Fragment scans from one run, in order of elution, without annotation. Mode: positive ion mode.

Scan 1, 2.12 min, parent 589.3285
strong (>30%): 589.325
medium (5-30%): 59.064 531.274 569.229
weak (<5%): 397.201 411.181 587.452

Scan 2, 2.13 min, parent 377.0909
strong (>30%): 147.019 195.121 321.027 377.089
medium (5-30%): 89.058 133.087 165.030 175.018 223.054 241.064 256.963 279.107
weak (<5%): 274.970 297.067

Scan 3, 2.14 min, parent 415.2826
strong (>30%): 386.398 399.305 415.279
medium (5-30%): 119.086
weak (<5%): 133.064 399.258 411.189

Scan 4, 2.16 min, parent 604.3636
strong (>30%): 553.255 576.323 604.358
medium (5-30%): 74.098 443.335 531.274
weak (<5%): 263.130

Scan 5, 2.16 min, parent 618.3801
strong (>30%): 618.377
medium (5-30%): 88.113 553.254 576.324 604.363
weak (<5%): 531.270 616.411

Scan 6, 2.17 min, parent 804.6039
strong (>30%): 618.378 632.391 804.603
medium (5-30%): 133.085 591.355 662.399
weak (<5%): 132.139 177.111 553.257 576.331 604.366 662.449

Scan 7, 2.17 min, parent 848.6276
strong (>30%): 618.374 632.392 804.600
medium (5-30%): 591.358 848.621
weak (<5%): 177.111 570.242 662.388

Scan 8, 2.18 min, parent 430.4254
strong (>30%): 195.122 377.325 394.353 430.425
medium (5-30%): 133.086 177.111
weak (<5%): 151.096

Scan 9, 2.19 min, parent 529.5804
strong (>30%): 438.379 524.368
medium (5-30%): 184.073 198.088 239.149 421.351 430.425
weak (<5%): 327.292 377.325 394.361 438.198

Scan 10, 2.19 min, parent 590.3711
strong (>30%): 59.063 531.276
medium (5-30%): 60.066 119.086 133.065 263.128 397.201 411.181 588.450
weak (<5%): 307.118 532.278 548.297

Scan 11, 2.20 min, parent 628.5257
strong (>30%): 415.255 590.332
medium (5-30%): 89.061 133.086 177.112 601.324 611.474
weak (<5%): 221.140 327.204 371.231 531.278

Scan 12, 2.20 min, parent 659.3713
strong (>30%): 415.254 628.501
medium (5-30%): 590.331
weak (<5%): 129.102 133.086 177.112

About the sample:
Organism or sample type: Mus musculus
This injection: time: 1 year old; material: retinal tissue; method: QTOF positive mode; sex: female
Dataset: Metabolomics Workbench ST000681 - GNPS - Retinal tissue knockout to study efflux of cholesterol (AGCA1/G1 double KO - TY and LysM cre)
